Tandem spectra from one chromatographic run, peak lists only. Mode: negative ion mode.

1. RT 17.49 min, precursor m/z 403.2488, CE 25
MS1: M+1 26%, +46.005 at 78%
   ProductMz    Abundance
=========================
    202.0386            3
    202.0788           88
    202.1011           10
    202.1075            4
    202.1128            2
    202.8877            2
    289.2175           28
    290.2208            5
    315.1958            2
    333.2073            6
    403.2491          100

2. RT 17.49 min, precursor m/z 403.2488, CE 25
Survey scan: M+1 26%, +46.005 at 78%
   ProductMz    Abundance
=========================
    201.9692            1
    202.0788           51
    202.1010            6
    202.1075            3
    202.8890            1
    289.2175           11
    290.2208            3
    315.1969            1
    333.2070            3
    403.2491          100

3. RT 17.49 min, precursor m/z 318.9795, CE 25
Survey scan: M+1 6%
   ProductMz    Abundance
=========================
    118.9923           38
    150.9411            2
    168.9893           94
    169.9928            3
    202.0448            4
    202.0497            5
    202.0788          100
    202.1012           11
    202.1074            6
    202.1140            2
    202.8870            3
    318.9798           65

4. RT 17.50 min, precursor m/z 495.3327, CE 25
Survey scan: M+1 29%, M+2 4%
   ProductMz    Abundance
=========================
    202.0322            2
    202.0447            6
    202.0494            7
    202.0788          100
    202.1013            9
    202.1073            5
    202.1150            2
    202.8884            4
    495.3343            9

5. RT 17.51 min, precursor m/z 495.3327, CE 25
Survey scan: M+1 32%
   ProductMz    Abundance
=========================
    150.9356            2
    201.0708            2
    202.0788          100
    202.1013           10
    202.1143            3
    495.3336            3

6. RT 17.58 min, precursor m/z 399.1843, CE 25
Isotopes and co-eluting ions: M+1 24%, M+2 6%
   ProductMz    Abundance
=========================
    202.0442            5
    202.0788          100
    202.1011           10
    202.1075            5
    202.8875            2
    399.1851           17

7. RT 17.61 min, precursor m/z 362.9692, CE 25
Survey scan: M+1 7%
   ProductMz    Abundance
=========================
    118.9924           13
    168.9894           36
    202.0501            8
    202.0788          100
    202.1012           10
    202.1075            4
    202.8871            3
    318.9795           30
    319.9833            3

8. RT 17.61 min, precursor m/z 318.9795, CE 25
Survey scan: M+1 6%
   ProductMz    Abundance
=========================
    118.9923           36
    150.9382            2
    168.9893           86
    169.9926            3
    202.0788          100
    202.1008           10
    202.1074            4
    202.1139            4
    202.8869            5
    318.9797           62

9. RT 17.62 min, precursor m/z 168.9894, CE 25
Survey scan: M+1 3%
   ProductMz    Abundance
=========================
     53.8089            3
     62.4557            2
     64.5910            2
    116.7930            2
    120.0554            3
    158.7454            2
    160.7099            2
    168.9893          100

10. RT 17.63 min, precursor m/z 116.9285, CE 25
   ProductMz    Abundance
=========================
     71.0499            2
     73.0291           15
     99.0083            2
     99.9255           44
    116.9282          100

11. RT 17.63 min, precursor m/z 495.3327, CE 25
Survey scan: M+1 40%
   ProductMz    Abundance
=========================
    202.0499            8
    202.0788          100
    202.1011            9
    202.1137            3

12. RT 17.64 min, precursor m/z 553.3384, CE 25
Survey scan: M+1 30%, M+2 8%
   ProductMz    Abundance
=========================
    202.0501            8
    202.0788          100
    202.1011           10
    202.1138            2

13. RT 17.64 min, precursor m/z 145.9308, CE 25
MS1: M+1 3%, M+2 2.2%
   ProductMz    Abundance
=========================
     52.0437           36
     52.9809           36
     83.0499           88
     88.9098           37
    100.9334           57
    101.0605          100
    142.8318           43

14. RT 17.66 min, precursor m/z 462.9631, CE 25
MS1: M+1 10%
   ProductMz    Abundance
=========================
    202.0788          100
    202.1010            9
    202.1075            4
    202.8888            3
    218.9864            2

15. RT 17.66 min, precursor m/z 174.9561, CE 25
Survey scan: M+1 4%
   ProductMz    Abundance
=========================
     63.0918           14
     73.0504           13
    114.0895           16
    114.8904           16
    118.9660           49
    146.9610          100
    150.9361           27

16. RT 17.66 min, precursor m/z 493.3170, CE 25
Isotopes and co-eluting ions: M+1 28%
   ProductMz    Abundance
=========================
    202.0500            8
    202.0788          100
    202.1010           10
    202.1139            3

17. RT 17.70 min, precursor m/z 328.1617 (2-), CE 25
   ProductMz    Abundance
=========================
    173.5489            2
    202.0498            8
    202.0788          100
    202.1012           10
    202.1143            3
    328.1621           11

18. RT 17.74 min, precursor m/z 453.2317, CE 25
   ProductMz    Abundance
=========================
     96.9599            8
    202.0501            4
    202.0788           53
    202.1011            5
    406.2679           14
    407.2799          100
    408.2834            8
    425.2907            7
    453.2316           55

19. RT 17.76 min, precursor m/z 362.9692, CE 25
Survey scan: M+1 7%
   ProductMz    Abundance
=========================
    118.9923           21
    168.9893           57
    202.0788          100
    202.1012           11
    202.1075            6
    202.1194            2
    318.9797           66
    319.9829            3

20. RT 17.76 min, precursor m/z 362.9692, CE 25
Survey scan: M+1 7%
   ProductMz    Abundance
=========================
    118.9923           15
    168.9893           46
    169.9929            2
    202.0392            2
    202.0427            3
    202.0788          100
    202.1011           10
    202.1079            6
    318.9798           46
    319.9835            5

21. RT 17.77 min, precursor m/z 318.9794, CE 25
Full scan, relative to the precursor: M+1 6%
   ProductMz    Abundance
=========================
    118.9923           39
    168.9893          100
    202.0788           66
    202.1012            7
    202.1074            3
    202.1136            2
    318.9798           74

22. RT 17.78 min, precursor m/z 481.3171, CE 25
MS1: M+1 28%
   ProductMz    Abundance
=========================
    202.0381            4
    202.0431            2
    202.0788          100
    202.1012           11
    202.1078            4
    202.1135            3
    202.8876            3

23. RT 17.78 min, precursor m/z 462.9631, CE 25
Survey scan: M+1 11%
   ProductMz    Abundance
=========================
    168.9894            3
    202.0434            6
    202.0788          100
    202.1012            9
    202.1077            6
    418.9734            3

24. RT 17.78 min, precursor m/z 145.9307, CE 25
   ProductMz    Abundance
=========================
     69.0275           30
     83.0499           62
     87.0086           35
    100.9333          100
    101.0606           66
    116.8735           27
    122.9178           31
    124.0482           27

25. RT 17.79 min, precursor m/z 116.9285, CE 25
   ProductMz    Abundance
=========================
     71.0500            2
     73.0291           18
     99.0085            2
     99.9254           55
    116.9282          100

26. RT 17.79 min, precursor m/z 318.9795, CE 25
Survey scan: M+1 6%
   ProductMz    Abundance
=========================
    118.9924           37
    168.9893          100
    169.9928            4
    202.0432            4
    202.0788           97
    202.1011            9
    202.1080            5
    202.8878            4
    318.9795           60

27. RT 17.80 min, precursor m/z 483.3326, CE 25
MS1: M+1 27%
   ProductMz    Abundance
=========================
    202.0376            5
    202.0788          100
    202.1013           10
    202.1074            5
    202.1134            3
    202.8873            4
    483.3330           11

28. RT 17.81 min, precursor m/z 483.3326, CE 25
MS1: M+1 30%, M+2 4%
   ProductMz    Abundance
=========================
    202.0501            7
    202.0788          100
    202.1012            9
    202.1074            4
    202.1139            4
    202.8879            4

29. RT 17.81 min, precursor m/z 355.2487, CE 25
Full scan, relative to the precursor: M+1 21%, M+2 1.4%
   ProductMz    Abundance
=========================
    169.1232            3
    197.1183            2
    202.0500            8
    202.0788          100
    202.1011           10
    202.1074            4
    202.1137            3
    202.8869            4
    241.1452            3
    355.2491           24

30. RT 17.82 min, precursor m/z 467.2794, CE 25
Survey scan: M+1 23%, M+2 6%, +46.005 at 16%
   ProductMz    Abundance
=========================
    136.9911            3
    182.0492           30
    202.0500            9
    202.0788          100
    202.1012            9
    202.1138            3
    407.2584            5
    467.2787            2

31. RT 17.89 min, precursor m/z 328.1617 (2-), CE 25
   ProductMz    Abundance
=========================
     96.9598            4
    201.2738            3
    202.0788          100
    202.1013           10
    202.1074            5
    202.8882            3
    328.1624           26
    481.3009            4

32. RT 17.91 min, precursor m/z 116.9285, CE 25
   ProductMz    Abundance
=========================
     73.0291           15
     99.0085            1
     99.9255           52
    115.0819            1
    116.9282          100

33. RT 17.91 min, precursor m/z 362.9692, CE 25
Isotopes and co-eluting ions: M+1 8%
   ProductMz    Abundance
=========================
    118.9923           11
    168.9893           37
    169.9926            3
    201.0707            3
    202.0788          100
    202.1010           10
    202.1074            5
    202.1142            2
    318.9797           32
    319.9835            3

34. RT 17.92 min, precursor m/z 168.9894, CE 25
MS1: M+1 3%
   ProductMz    Abundance
=========================
     51.2264            3
     57.2860            3
     92.2676            3
    117.5605            2
    143.4057            3
    147.5522            4
    159.4119            3
    168.9893          100

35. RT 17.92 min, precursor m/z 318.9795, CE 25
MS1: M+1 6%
   ProductMz    Abundance
=========================
    118.9923           41
    168.9893          100
    202.0788           63
    202.1011            6
    202.1075            4
    318.9797           72

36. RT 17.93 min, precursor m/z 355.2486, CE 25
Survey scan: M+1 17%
   ProductMz    Abundance
=========================
    157.0869            4
    169.1230            2
    197.1186            2
    202.0500           10
    202.0788          100
    202.1012           11
    202.1143            4
    202.8868            2
    241.1438            2
    355.2491           23

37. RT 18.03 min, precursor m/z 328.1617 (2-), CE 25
   ProductMz    Abundance
=========================
     85.0292            2
     96.9598            3
    202.0385            3
    202.0432            2
    202.0502            8
    202.0788          100
    202.1012           10
    202.1078            4
    202.1134            3
    328.1622           26
    481.3012            5

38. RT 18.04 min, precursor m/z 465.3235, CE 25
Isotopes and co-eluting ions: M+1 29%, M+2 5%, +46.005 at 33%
   ProductMz    Abundance
=========================
     73.0291            6
    202.0444            5
    202.0500            8
    202.0788          100
    202.1010           10
    202.1075            4
    202.8877            3
    419.2810            5
    465.3229           26

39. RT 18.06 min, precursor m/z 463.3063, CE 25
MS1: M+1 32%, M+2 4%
   ProductMz    Abundance
=========================
    202.0434            5
    202.0788          100
    202.1012           11
    202.1074            4
    202.8876            5
    445.2958            4
    463.3079           26

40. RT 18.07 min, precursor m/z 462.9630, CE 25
   ProductMz    Abundance
=========================
    168.9895            3
    202.0385            2
    202.0432            3
    202.0502            7
    202.0788          100
    202.1011           10
    202.1078            4
    202.8880            3
    418.9725            3
    445.2958            5

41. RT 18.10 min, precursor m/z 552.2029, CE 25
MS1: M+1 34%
   ProductMz    Abundance
=========================
    202.0499            8
    202.0788          100
    202.1012           10
    202.1145            2
    202.8868            3
    461.1998            8
    462.2072            5
    463.2131            4
    479.2115            3
    506.2002            2
    507.2064           22
    508.2101            5
    552.2045           15

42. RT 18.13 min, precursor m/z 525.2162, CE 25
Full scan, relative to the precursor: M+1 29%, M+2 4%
   ProductMz    Abundance
=========================
    116.9282           24
    202.0383            3
    202.0788          100
    202.1011           10
    202.1074            5
    202.8881            3

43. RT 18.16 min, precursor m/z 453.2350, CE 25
   ProductMz    Abundance
=========================
    202.0788            2
    407.2805          100
    408.2838           11
    453.2322            3

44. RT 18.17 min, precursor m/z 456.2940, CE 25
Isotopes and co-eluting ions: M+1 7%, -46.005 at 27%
   ProductMz    Abundance
=========================
    202.0121            2
    202.0788          100
    202.1011            9
    202.1076            4
    202.1193            2
    407.2800            5
    408.2837            9
    409.2864           70
    410.2888           23

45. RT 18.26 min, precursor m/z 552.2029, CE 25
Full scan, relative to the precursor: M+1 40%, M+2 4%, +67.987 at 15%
   ProductMz    Abundance
=========================
    164.0718            3
    202.0386            3
    202.0429            3
    202.0788          100
    202.1014           11
    202.1073            4
    202.1134            3
    202.8880            3
    462.2085            2
    507.2059            6
    552.2045           12

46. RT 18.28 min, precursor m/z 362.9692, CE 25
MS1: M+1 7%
   ProductMz    Abundance
=========================
    118.9923           19
    168.9893           61
    202.0788          100
    202.1009           11
    202.1075            5
    202.8872            3
    318.9797           63
    319.9831            5

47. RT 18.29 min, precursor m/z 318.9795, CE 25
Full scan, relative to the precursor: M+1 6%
   ProductMz    Abundance
=========================
    118.9923           41
    168.9893          100
    202.0788           64
    202.1010            7
    202.1074            3
    318.9798           81

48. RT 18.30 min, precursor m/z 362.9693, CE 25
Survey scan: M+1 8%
   ProductMz    Abundance
=========================
    118.9924           13
    168.9894           38
    202.0432            6
    202.0788          100
    202.1012            9
    202.1074            4
    318.9796           36
    319.9825            3

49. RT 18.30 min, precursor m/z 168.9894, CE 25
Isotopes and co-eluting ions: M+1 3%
   ProductMz    Abundance
=========================
     53.5482            2
     56.3142            2
     67.3035            2
     73.5264            2
     88.1614            2
     89.6962            2
     94.3259            2
     94.4446            3
    131.6991            2
    168.9893          100

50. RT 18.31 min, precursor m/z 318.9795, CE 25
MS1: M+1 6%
   ProductMz    Abundance
=========================
    118.9923           41
    168.9893           95
    169.9927            6
    202.0499            8
    202.0788          100
    202.1010           12
    202.1074            4
    202.1139            5
    318.9797           62

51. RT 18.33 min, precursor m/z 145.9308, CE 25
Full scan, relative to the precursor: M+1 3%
   ProductMz    Abundance
=========================
     83.0499          100
    101.0609           81
    106.0650           59

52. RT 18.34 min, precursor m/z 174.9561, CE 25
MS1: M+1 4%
   ProductMz    Abundance
=========================
     71.9341           14
     73.0447           13
     94.8985           15
    115.9714           13
    118.9660           36
    146.9610          100

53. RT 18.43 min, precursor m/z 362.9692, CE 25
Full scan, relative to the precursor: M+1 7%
   ProductMz    Abundance
=========================
    118.9924           19
    168.9893           64
    202.0788          100
    202.1010           11
    202.1078            6
    202.1198            2
    202.8880            3
    318.9798           48
    319.9831            3

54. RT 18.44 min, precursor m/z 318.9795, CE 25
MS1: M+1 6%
   ProductMz    Abundance
=========================
    118.9923           40
    168.9893          100
    202.0788           65
    202.1011            7
    202.1075            4
    202.8862            3
    318.9797           78

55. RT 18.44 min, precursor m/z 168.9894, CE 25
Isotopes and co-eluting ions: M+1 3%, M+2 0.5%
   ProductMz    Abundance
=========================
     56.0766            2
     76.0660            2
    150.9332            4
    150.9411            5
    160.8838            2
    168.9893          100

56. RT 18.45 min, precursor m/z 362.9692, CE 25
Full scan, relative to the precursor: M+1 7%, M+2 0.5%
   ProductMz    Abundance
=========================
    118.9924           12
    168.9894           41
    202.0788          100
    202.1013           10
    202.1074            5
    202.8868            3
    318.9796           32
    319.9824            3

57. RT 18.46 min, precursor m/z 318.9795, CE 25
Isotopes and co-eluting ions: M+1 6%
   ProductMz    Abundance
=========================
    118.9923           36
    150.9344            2
    168.9893          100
    169.9925            3
    202.0788           99
    202.1009           10
    202.1076            5
    202.1136            3
    202.8852            3
    318.9797           60

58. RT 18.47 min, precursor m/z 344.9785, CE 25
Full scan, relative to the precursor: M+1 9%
   ProductMz    Abundance
=========================
    150.9388            2
    202.0434            4
    202.0788          100
    202.1011            9
    202.1078            5
    202.8850            3
    280.9838            3

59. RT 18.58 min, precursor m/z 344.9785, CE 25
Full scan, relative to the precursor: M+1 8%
   ProductMz    Abundance
=========================
    202.0443            6
    202.0497            7
    202.0788          100
    202.1012           10

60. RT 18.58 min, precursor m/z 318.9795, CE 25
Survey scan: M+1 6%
   ProductMz    Abundance
=========================
    118.9923           38
    168.9893          100
    202.0498            2
    202.0788           60
    202.1011            7
    202.1074            3
    202.1146            2
    318.9797           74

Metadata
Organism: Homo sapiens
Acquired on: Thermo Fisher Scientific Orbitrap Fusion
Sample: clinical group: maternal vitamin D sufficient (25-D >45 ng/mL); material: infant stool; extract: methanol; chromatography: Reversed phase; Phenomenex Luna C18 (100 mm x 1 mm, 3-micron, 100 angstrom Pore); sample source: Infant Stool MS Ionization; vitamin d status: High
Study: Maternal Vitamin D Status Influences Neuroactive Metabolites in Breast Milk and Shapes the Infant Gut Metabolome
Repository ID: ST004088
